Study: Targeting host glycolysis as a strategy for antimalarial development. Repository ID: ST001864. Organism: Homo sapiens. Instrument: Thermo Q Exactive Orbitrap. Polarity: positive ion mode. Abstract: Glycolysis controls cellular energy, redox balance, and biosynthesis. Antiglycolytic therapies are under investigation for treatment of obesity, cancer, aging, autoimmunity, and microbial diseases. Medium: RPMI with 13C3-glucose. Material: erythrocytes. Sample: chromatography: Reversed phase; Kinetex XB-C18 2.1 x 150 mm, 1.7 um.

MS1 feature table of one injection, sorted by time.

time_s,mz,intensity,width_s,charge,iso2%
124,172.977,3.4e5,51,-,-
124,348.071,3.4e5,35,-,-
124,217.957,1.3e5,26,-,-
124,232.980,1.2e5,22,-,-
124,266.233,1.0e5,57,-,-
124,225.939,7.8e4,15,-,-
124,76.999,1.0e5,8,-,-
124,185.989,7.5e4,6,-,-
125,99.092,7.5e4,11,-,-
125,245.078,7.4e4,8,-,-
125,126.103,9.8e4,6,-,-
125,135.928,8.7e4,12,-,-
125,175.112,6.8e4,12,-,-
125,101.097,6.6e4,6,-,-
126,221.948,1.2e5,36,-,-
126,143.070,7.9e4,4,-,-
126,181.086,7.7e4,18,-,-
126,272.191,7.6e4,6,-,-
126,79.051,7.1e4,8,-,-
127,78.992,7.4e4,8,-,-
127,97.992,3.2e5,60,-,-
127,79.039,2.3e5,7,-,-
127,89.508,2.0e5,25,-,-
127,129.952,8.9e4,22,-,-
127,114.957,8.8e4,22,-,-
128,187.960,1.1e5,5,-,-
128,168.077,8.6e4,6,-,-
128,139.087,8.5e4,7,-,-
129,219.054,1.3e5,20,-,-
129,137.046,9.8e4,14,-,-
129,77.071,8.8e4,17,-,-
129,145.069,8.1e4,8,-,-
129,129.054,7.0e4,8,-,-
129,100.113,6.1e4,9,-,-
129,159.965,2.2e5,49,-,-
129,98.962,1.9e5,53,-,-
129,114.965,9.2e4,31,-,-
129,164.079,7.5e4,11,-,-
129,157.087,5.3e4,4,-,-
130,173.081,7.3e4,6,-,-
131,122.060,2.7e5,27,-,-
131,90.508,2.6e5,50,-,-
131,303.884,1.6e5,44,-,-
131,202.988,1.4e5,38,-,-
131,146.982,1.1e5,38,-,-
131,132.115,1.0e5,18,-,-
131,261.110,8.8e4,16,-,-
131,116.002,8.5e4,25,-,-
132,91.505,1.2e5,20,-,-
132,234.019,1.4e5,37,-,-
132,149.045,9.2e4,9,-,-
132,167.070,8.8e4,5,-,-
132,99.092,7.5e4,4,-,-
132,119.004,6.8e4,17,-,-
133,90.948,2.5e5,59,-,-
133,89.941,1.8e5,47,-,-
133,118.943,1.6e5,32,-,-
133,155.974,1.4e5,49,-,-
133,159.962,1.4e5,42,-,-
133,136.953,1.1e5,29,-,-
133,144.982,9.7e4,35,-,-
133,129.055,8.7e4,5,-,-
133,130.123,8.2e4,14,-,-
133,100.012,8.2e4,25,-,-
133,419.315,7.5e4,10,-,-
133,207.159,6.7e4,4,-,-
134,153.956,3.6e5,38,-,-
134,274.092,3.5e5,45,-,-
134,126.956,2.1e5,54,-,-
134,163.965,1.9e5,44,-,-
134,217.003,1.6e5,37,-,-
134,117.935,1.5e5,48,-,-
134,140.962,1.5e5,43,-,-
134,236.939,1.3e5,35,-,-
134,233.113,1.1e5,4,-,-
134,129.952,1.1e5,30,-,-
134,179.972,1.1e5,33,-,-
134,275.889,1.0e5,26,-,-
134,223.989,8.3e4,4,-,-
134,114.967,8.2e4,12,-,-
134,178.167,8.0e4,6,-,-
134,87.081,7.8e4,9,-,-
134,154.086,7.1e4,4,-,-
134,79.030,3.6e5,2,-,-
135,193.987,1.1e5,33,-,-
135,108.959,1.0e5,41,-,-
135,171.102,8.2e4,17,-,-
136,125.964,7.2e4,7,-,-
136,137.071,6.0e4,3,-,-
136,118.968,1.8e5,51,-,-
136,258.887,1.5e5,35,-,-
136,161.012,1.2e5,43,-,-
136,145.930,8.0e4,17,-,-
136,160.097,7.9e4,19,-,-
137,91.028,9.9e4,36,-,-
138,111.969,1.9e5,51,-,-
138,193.144,6.6e4,4,-,-
138,209.190,6.4e4,6,-,-
138,100.113,8.7e4,6,-,-
138,131.086,8.6e4,14,-,-
139,157.170,1.2e5,28,-,-
139,79.035,8.4e4,3,-,-
139,287.162,7.2e4,6,-,-
139,175.108,7.0e4,8,-,-
139,72.938,1.3e5,42,-,-
139,122.020,7.4e4,17,-,-
139,169.159,7.2e4,5,-,-
139,144.081,7.1e4,9,-,-
139,158.118,6.7e4,5,-,-
140,79.003,1.4e5,23,-,-
140,229.975,8.3e4,8,-,-
140,142.991,7.6e4,10,-,-
140,149.045,6.8e4,5,-,-
141,112.018,2.2e5,43,-,-
141,274.972,9.0e4,20,-,-
141,88.005,6.4e4,8,-,-
141,140.996,1.9e5,35,-,-
141,127.514,8.4e4,5,-,-
141,120.024,8.1e4,35,-,-
141,185.117,7.8e4,10,-,-
141,146.118,7.8e4,27,-,-
141,143.070,7.0e4,6,-,-
142,99.092,8.5e4,8,-,-
143,127.123,8.4e4,7,-,-
143,154.086,8.2e4,10,-,-
143,301.141,3.5e5,5,-,-
143,145.955,1.9e5,42,-,-
143,246.977,1.6e5,29,-,-
143,303.058,6.8e4,6,-,-
143,100.073,6.5e4,5,-,-
144,110.105,6.8e4,23,-,-
145,158.972,7.6e4,30,-,-
145,308.082,1.3e5,21,-,-
145,187.960,7.4e4,16,-,-
146,145.069,2.3e5,4,-,-
146,112.967,1.4e5,43,-,-
146,129.055,8.0e4,10,-,-
146,236.209,7.6e4,11,-,-
146,185.984,7.4e4,12,-,-
146,287.162,6.3e4,4,-,-
147,219.175,6.7e4,5,-,-
147,252.944,7.5e4,17,-,-
147,139.087,7.3e4,35,-,-
147,174.977,7.0e4,5,-,-
148,141.984,2.9e5,54,-,-
148,156.991,1.9e5,46,-,-
148,275.915,1.2e5,26,-,-
148,101.509,8.1e4,23,-,-
148,119.090,7.7e4,12,-,-
148,127.123,7.2e4,19,-,-
148,392.287,6.2e4,8,-,-
149,146.044,7.8e4,16,-,-
149,195.994,7.2e4,21,-,-
149,114.967,6.9e4,9,-,-
150,110.021,1.7e5,38,-,-
150,111.985,1.2e5,45,-,-
150,158.986,8.7e4,18,-,-
150,131.113,7.3e4,23,-,-
150,125.964,7.2e4,12,-,-
150,103.055,6.9e4,8,-,-
150,307.585,3.0e5,32,-,-
150,120.528,1.3e5,7,-,-
150,227.983,9.7e4,51,-,-
150,205.928,8.4e4,21,-,-
150,197.945,8.4e4,11,-,-
150,355.855,8.3e4,15,-,-
150,118.508,8.1e4,8,-,-
150,114.957,7.5e4,6,-,-
151,187.917,1.9e5,21,-,-
151,112.956,8.1e4,32,-,-
151,324.217,8.0e4,10,-,-
151,164.071,7.3e4,8,-,-
152,87.526,6.6e4,6,-,-
152,211.941,1.8e5,27,-,-
152,203.912,1.0e5,20,-,-
152,118.050,7.6e4,20,-,-
152,183.175,7.5e4,13,-,-
152,154.086,7.0e4,8,-,-
153,133.975,1.6e5,46,-,-
153,185.901,9.9e4,21,-,-
153,116.090,6.8e4,3,-,-
154,215.912,3.4e5,25,-,-
154,183.079,7.1e4,10,-,-
154,128.082,6.6e4,5,-,-
154,290.899,7.4e4,11,-,-
154,133.105,5.8e4,5,-,-
155,105.037,1.4e5,37,-,-
155,308.081,9.5e4,3,-,-
155,129.054,7.7e4,5,-,-
155,164.043,6.3e4,6,-,-
156,223.963,7.0e4,23,-,-
156,252.919,6.2e4,6,-,-
156,104.043,6.2e4,6,-,-
156,167.082,5.9e4,6,-,-
156,100.080,5.8e4,6,-,-
156,233.922,8.4e4,21,-,-
156,185.092,7.8e4,13,-,-
156,261.110,7.4e4,20,-,-
156,228.944,7.4e4,11,-,-
157,131.049,8.7e4,23,-,-
